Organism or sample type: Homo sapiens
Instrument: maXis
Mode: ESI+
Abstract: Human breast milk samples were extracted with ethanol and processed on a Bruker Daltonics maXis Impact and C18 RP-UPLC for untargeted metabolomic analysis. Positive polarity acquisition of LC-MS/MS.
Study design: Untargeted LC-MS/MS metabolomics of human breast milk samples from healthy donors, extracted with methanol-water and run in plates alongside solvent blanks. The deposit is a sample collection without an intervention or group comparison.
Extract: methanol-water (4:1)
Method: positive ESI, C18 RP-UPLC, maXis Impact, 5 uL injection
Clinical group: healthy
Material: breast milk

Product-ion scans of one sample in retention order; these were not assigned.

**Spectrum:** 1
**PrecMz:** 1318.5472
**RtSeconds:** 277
m/z (Th),rel. int.
226.118,34
354.177,74
369.190,38
387.202,34
453.243,43
468.257,58
552.313,40
572.327,41
784.941,43
785.446,44
862.479,41
955.563,35
1143.651,100
1144.659,63
//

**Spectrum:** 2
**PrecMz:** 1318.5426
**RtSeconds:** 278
m/z (Th),rel. int.
226.119,58
300.168,47
354.177,64
369.192,63
426.234,43
453.246,51
468.261,54
552.312,44
572.328,53
784.933,45
862.482,54
906.542,43
1143.652,100
1144.648,62
//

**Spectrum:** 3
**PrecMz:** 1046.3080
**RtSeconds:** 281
m/z (Th),rel. int.
197.127,34
211.145,42
226.118,100
252.107,34
280.166,38
282.181,49
323.178,32
354.177,66
355.181,35
426.227,32
648.440,35
862.480,36
889.541,37
1038.618,32
//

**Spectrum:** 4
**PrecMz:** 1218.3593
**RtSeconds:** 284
m/z (Th),rel. int.
169.134,39
185.128,71
205.118,46
211.144,37
226.119,55
282.179,43
298.211,48
323.172,54
354.174,40
408.223,37
426.234,40
862.478,50
1143.656,100
1144.646,49
//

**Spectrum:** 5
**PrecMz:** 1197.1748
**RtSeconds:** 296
m/z (Th),rel. int.
183.151,14
198.123,25
211.144,14
226.117,92
248.123,14
345.177,100
346.182,14
356.196,13
366.142,26
436.258,37
437.257,16
527.320,16
780.421,28
781.423,17
//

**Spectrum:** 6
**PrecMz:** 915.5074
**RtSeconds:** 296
m/z (Th),rel. int.
110.070,27
183.149,46
204.087,33
211.144,46
217.135,22
226.120,100
226.151,24
323.172,24
354.177,38
366.140,30
453.238,34
511.286,34
533.313,24
624.367,39
//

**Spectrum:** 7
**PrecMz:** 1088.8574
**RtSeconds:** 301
m/z (Th),rel. int.
183.149,44
197.129,15
198.126,20
211.143,51
226.119,100
323.171,17
327.164,15
340.163,18
354.177,16
410.238,20
436.253,30
453.249,17
624.376,15
1059.621,15
//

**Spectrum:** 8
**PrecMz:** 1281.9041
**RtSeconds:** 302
m/z (Th),rel. int.
183.150,36
211.145,33
226.118,100
323.174,30
436.254,39
470.243,25
624.371,24
1279.812,31
1279.898,35
1279.996,36
1280.069,45
1280.176,40
1280.269,47
1280.344,39
//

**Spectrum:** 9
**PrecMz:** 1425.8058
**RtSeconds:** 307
m/z (Th),rel. int.
183.148,32
198.123,19
211.144,40
226.118,100
227.121,32
260.108,20
323.178,19
408.257,24
436.256,85
437.259,21
470.246,28
507.226,23
624.370,36
1407.916,20
//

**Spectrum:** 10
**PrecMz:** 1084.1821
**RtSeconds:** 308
m/z (Th),rel. int.
155.117,21
169.133,23
183.149,50
198.125,21
203.118,20
211.142,49
226.119,100
323.168,35
354.176,31
436.256,25
453.241,23
507.222,23
511.284,21
624.367,25
//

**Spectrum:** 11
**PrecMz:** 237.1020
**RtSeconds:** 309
m/z (Th),rel. int.
143.009,3
183.067,16
191.045,3
201.083,9
203.081,3
219.090,17
220.093,4
237.100,100
//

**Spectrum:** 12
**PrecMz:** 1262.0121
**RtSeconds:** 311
m/z (Th),rel. int.
183.150,62
198.125,27
203.121,50
211.146,51
226.119,100
231.115,34
309.154,24
323.173,55
327.168,34
354.176,24
436.256,53
511.290,38
598.304,41
624.369,36
//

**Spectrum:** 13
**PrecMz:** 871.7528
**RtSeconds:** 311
m/z (Th),rel. int.
120.080,22
136.077,29
181.098,20
183.148,38
198.122,23
211.145,43
226.118,100
233.126,26
245.124,22
327.164,27
436.248,22
453.248,24
507.225,18
663.424,19
//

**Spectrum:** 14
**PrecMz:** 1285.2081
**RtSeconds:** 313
m/z (Th),rel. int.
169.096,29
183.147,42
197.129,23
226.119,100
227.108,23
277.132,23
315.208,29
354.177,26
367.235,33
410.238,24
436.254,29
453.239,27
549.336,28
566.322,22
//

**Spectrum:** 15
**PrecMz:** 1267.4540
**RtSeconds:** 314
m/z (Th),rel. int.
197.128,16
203.121,19
211.143,20
226.120,100
226.154,16
310.208,22
323.169,29
354.179,22
410.242,32
436.258,16
480.313,15
566.327,18
624.372,14
1143.644,16
//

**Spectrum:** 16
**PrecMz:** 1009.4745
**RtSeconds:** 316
m/z (Th),rel. int.
169.134,30
183.149,51
198.124,33
211.144,72
226.117,100
245.128,22
282.180,25
323.174,39
354.175,35
453.242,25
511.285,25
527.317,24
624.374,31
862.485,25
//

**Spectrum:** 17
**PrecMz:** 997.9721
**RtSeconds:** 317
m/z (Th),rel. int.
169.136,22
183.149,41
197.126,15
198.124,20
211.143,41
226.118,100
226.159,15
323.172,27
354.176,21
410.237,17
436.256,22
572.318,17
598.301,20
624.378,25
//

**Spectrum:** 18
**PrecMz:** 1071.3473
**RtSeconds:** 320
m/z (Th),rel. int.
183.150,32
211.145,41
226.118,100
260.108,18
323.173,21
354.173,22
367.230,25
410.239,21
425.251,18
436.259,17
453.249,25
470.240,22
624.377,17
777.469,17
//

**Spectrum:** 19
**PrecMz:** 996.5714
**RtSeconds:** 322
m/z (Th),rel. int.
110.073,18
183.149,36
197.129,17
211.146,22
226.120,100
227.121,11
252.109,11
323.169,15
327.167,15
340.162,14
354.178,16
367.228,14
600.312,11
624.371,27
//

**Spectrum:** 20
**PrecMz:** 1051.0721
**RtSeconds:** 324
m/z (Th),rel. int.
183.149,55
211.143,36
226.120,100
227.125,31
228.134,21
354.177,34
425.260,23
436.257,27
453.236,25
470.242,23
507.230,22
566.329,24
624.372,27
784.443,23
//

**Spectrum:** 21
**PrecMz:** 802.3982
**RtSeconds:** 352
m/z (Th),rel. int.
220.037,26
250.047,7
268.058,6
337.273,100
338.278,17
437.199,5
557.302,5
//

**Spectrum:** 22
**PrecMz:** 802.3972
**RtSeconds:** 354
m/z (Th),rel. int.
127.125,4
211.060,5
220.038,20
250.048,11
263.171,5
265.061,4
337.275,100
338.282,6
355.408,5
356.895,5
371.101,4
437.193,4
556.299,8
603.529,4
//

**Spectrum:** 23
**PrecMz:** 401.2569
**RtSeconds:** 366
m/z (Th),rel. int.
211.101,14
229.113,26
247.122,68
248.127,7
249.154,7
265.132,100
266.134,6
283.145,14
//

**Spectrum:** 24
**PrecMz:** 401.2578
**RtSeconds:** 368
m/z (Th),rel. int.
211.101,14
229.113,14
230.114,5
247.121,60
248.127,7
249.155,4
265.132,100
266.135,9
283.141,8
//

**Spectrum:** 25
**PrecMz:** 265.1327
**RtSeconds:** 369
m/z (Th),rel. int.
112.991,3
127.006,4
127.976,3
146.993,3
147.071,2
165.008,4
168.868,2
211.103,12
229.111,21
247.120,60
248.126,11
249.151,3
265.132,100
//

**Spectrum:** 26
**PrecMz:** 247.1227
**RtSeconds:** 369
m/z (Th),rel. int.
95.062,15
95.084,14
100.977,18
107.086,17
133.066,16
137.061,16
146.995,16
186.097,15
187.030,15
189.039,13
207.135,14
211.102,45
229.111,22
247.121,100
//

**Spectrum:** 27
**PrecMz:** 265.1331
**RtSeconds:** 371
m/z (Th),rel. int.
98.975,4
165.042,2
171.035,3
205.025,3
211.098,21
212.103,5
213.952,2
229.109,16
236.177,2
247.122,34
247.238,2
248.128,8
265.131,100
//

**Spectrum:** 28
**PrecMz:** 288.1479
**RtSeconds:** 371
m/z (Th),rel. int.
114.970,5
116.998,5
125.082,5
146.994,6
153.000,9
204.990,5
211.097,10
212.108,7
226.971,5
229.112,13
247.122,73
265.132,100
266.131,26
283.141,9
//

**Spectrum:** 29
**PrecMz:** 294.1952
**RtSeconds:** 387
m/z (Th),rel. int.
112.993,5
131.002,25
132.004,4
149.012,29
167.022,36
223.047,17
239.131,16
240.135,4
257.143,28
257.211,7
258.149,11
275.153,100
276.159,23
//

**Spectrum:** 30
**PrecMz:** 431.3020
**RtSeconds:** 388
m/z (Th),rel. int.
112.026,20
131.001,39
149.012,31
167.024,50
203.111,41
223.050,100
239.129,22
257.140,26
275.155,83
293.161,24
294.192,33
294.696,14
331.178,71
349.189,93
//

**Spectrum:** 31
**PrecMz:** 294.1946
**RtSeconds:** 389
m/z (Th),rel. int.
95.085,7
131.001,49
135.119,7
137.010,19
149.015,39
150.966,8
167.025,36
185.052,8
223.051,14
239.132,27
247.126,8
257.142,30
275.155,100
276.158,32
//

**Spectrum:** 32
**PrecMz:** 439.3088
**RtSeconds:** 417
m/z (Th),rel. int.
239.131,12
257.144,22
275.153,100
276.156,16
293.163,39
294.170,5
//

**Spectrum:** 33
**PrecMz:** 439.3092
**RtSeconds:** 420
m/z (Th),rel. int.
239.131,22
257.142,34
258.148,6
275.153,100
276.155,12
293.164,40
311.173,7
//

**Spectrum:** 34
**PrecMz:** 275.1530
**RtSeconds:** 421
m/z (Th),rel. int.
95.032,2
100.989,2
110.980,2
165.044,2
189.088,1
199.082,2
203.095,2
239.133,22
240.138,5
242.114,1
257.141,35
258.148,3
259.175,1
275.153,100
//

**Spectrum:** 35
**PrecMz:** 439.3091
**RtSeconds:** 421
m/z (Th),rel. int.
239.133,12
257.143,17
275.152,100
276.158,13
293.164,37
294.165,4
311.177,5
//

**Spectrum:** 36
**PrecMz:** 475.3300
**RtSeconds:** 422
m/z (Th),rel. int.
239.131,20
257.142,22
275.152,100
276.157,15
293.163,43
//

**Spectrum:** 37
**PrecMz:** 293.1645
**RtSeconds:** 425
m/z (Th),rel. int.
239.131,29
257.143,28
258.152,6
275.152,100
276.158,20
293.162,42
//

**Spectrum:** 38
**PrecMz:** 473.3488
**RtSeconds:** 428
m/z (Th),rel. int.
112.028,44
121.033,9
131.003,10
149.010,8
167.022,16
217.125,55
223.048,100
267.159,12
285.175,17
303.182,55
321.198,11
322.225,23
359.208,28
377.221,31
//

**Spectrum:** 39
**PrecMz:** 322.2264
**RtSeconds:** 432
m/z (Th),rel. int.
109.105,5
112.029,11
123.116,5
131.001,27
149.013,37
167.021,38
223.046,18
229.217,5
267.163,19
268.171,7
285.176,30
285.240,7
303.185,100
304.188,12
//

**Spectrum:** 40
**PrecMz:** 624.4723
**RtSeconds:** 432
m/z (Th),rel. int.
217.127,22
223.049,7
303.184,6
322.226,51
322.728,18
323.230,5
325.235,100
326.239,8
359.212,10
377.220,6
477.990,4
540.005,9
622.029,69
//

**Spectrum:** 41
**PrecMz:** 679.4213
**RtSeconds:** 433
m/z (Th),rel. int.
267.163,12
285.175,25
303.185,100
304.188,14
321.195,20
339.203,6
341.202,20
359.210,46
360.215,12
375.251,23
377.218,14
551.397,7
569.407,20
587.418,6
//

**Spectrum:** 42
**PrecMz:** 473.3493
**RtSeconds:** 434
m/z (Th),rel. int.
112.027,29
131.000,23
149.012,21
167.022,26
217.128,48
223.049,88
267.162,26
285.173,35
285.242,19
303.184,100
304.188,19
322.225,57
359.210,72
377.221,58
//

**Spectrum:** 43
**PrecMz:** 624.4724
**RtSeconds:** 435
m/z (Th),rel. int.
217.128,19
223.050,6
303.185,5
322.226,39
322.729,16
323.230,4
325.235,100
326.238,6
359.211,9
377.221,6
477.991,5
540.004,12
558.017,4
622.029,89
//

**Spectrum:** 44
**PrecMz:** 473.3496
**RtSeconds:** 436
m/z (Th),rel. int.
131.001,20
149.014,26
167.022,57
217.127,66
223.049,100
267.164,23
285.176,35
285.246,17
303.183,98
321.192,23
322.225,64
322.731,16
359.208,79
377.224,61
//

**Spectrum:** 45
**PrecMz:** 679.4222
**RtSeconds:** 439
m/z (Th),rel. int.
267.162,22
285.174,33
303.184,100
321.196,21
341.200,28
342.208,9
359.210,41
360.214,7
375.249,32
376.249,8
377.180,12
551.400,9
569.410,34
570.408,11
//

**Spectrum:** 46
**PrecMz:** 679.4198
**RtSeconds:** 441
m/z (Th),rel. int.
267.164,19
285.174,35
303.184,100
304.185,13
321.192,22
325.228,8
341.198,27
359.209,56
375.250,23
395.188,9
551.396,12
569.407,23
570.410,8
587.430,9
//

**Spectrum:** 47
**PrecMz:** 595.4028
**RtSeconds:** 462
m/z (Th),rel. int.
317.179,82
318.184,15
335.189,100
336.192,19
//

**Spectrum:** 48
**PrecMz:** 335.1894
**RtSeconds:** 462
m/z (Th),rel. int.
140.988,20
149.010,29
154.999,16
157.015,22
159.013,15
170.995,24
176.985,15
185.011,16
186.988,15
189.005,33
191.000,17
317.179,92
318.183,17
335.191,100
//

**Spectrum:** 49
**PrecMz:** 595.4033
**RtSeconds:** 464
m/z (Th),rel. int.
301.199,4
317.179,80
318.182,12
335.189,100
336.193,21
//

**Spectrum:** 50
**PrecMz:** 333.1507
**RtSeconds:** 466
m/z (Th),rel. int.
91.055,11
130.997,13
149.059,15
155.001,11
165.002,14
175.025,14
179.013,12
185.008,16
189.001,24
281.090,15
303.184,12
317.179,100
331.129,26
333.155,18
//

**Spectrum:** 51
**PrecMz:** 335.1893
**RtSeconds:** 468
m/z (Th),rel. int.
140.988,23
142.999,17
167.001,11
167.031,10
170.996,22
174.990,18
189.010,12
191.000,20
221.025,11
227.051,15
245.105,13
317.180,88
333.157,12
335.189,100
//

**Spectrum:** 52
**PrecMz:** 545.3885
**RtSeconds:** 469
m/z (Th),rel. int.
317.180,80
318.183,10
335.189,100
336.195,14
353.199,5
//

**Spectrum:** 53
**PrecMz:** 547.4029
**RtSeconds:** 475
m/z (Th),rel. int.
293.176,28
294.182,7
311.191,95
312.194,10
329.201,69
330.202,5
545.402,100
547.409,10
//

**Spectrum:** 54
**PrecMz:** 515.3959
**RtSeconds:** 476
m/z (Th),rel. int.
112.027,21
223.049,100
231.142,69
240.148,16
295.190,37
313.210,25
313.276,18
331.216,89
332.218,18
349.223,27
350.255,90
350.765,37
351.260,20
387.241,68
//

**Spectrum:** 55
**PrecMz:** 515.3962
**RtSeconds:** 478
m/z (Th),rel. int.
112.029,22
131.001,29
149.014,13
167.024,38
223.049,80
231.143,57
295.195,24
313.208,36
331.217,100
349.226,17
350.257,68
350.760,16
387.244,54
405.253,27
//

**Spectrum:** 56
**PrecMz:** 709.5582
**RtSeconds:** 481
m/z (Th),rel. int.
184.073,9
343.194,4
353.266,100
354.269,22
379.282,92
380.288,19
381.285,4
//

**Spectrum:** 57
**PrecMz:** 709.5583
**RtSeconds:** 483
m/z (Th),rel. int.
184.074,22
353.266,93
354.269,20
379.281,100
380.285,14
//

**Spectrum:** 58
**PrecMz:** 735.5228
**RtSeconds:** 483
m/z (Th),rel. int.
184.073,18
313.206,7
313.267,3
331.214,16
332.225,3
349.217,8
361.201,6
369.232,5
379.279,7
387.241,14
405.256,3
625.476,8
667.512,3
735.522,100
//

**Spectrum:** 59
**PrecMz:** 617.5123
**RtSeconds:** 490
m/z (Th),rel. int.
225.043,10
333.160,10
334.166,13
335.167,62
336.170,18
337.167,19
338.169,14
339.167,13
339.289,12
455.988,10
477.993,9
540.003,20
558.014,13
617.510,100
//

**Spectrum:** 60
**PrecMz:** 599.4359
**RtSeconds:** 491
m/z (Th),rel. int.
319.194,22
320.198,6
337.206,100
338.210,14
355.214,19
//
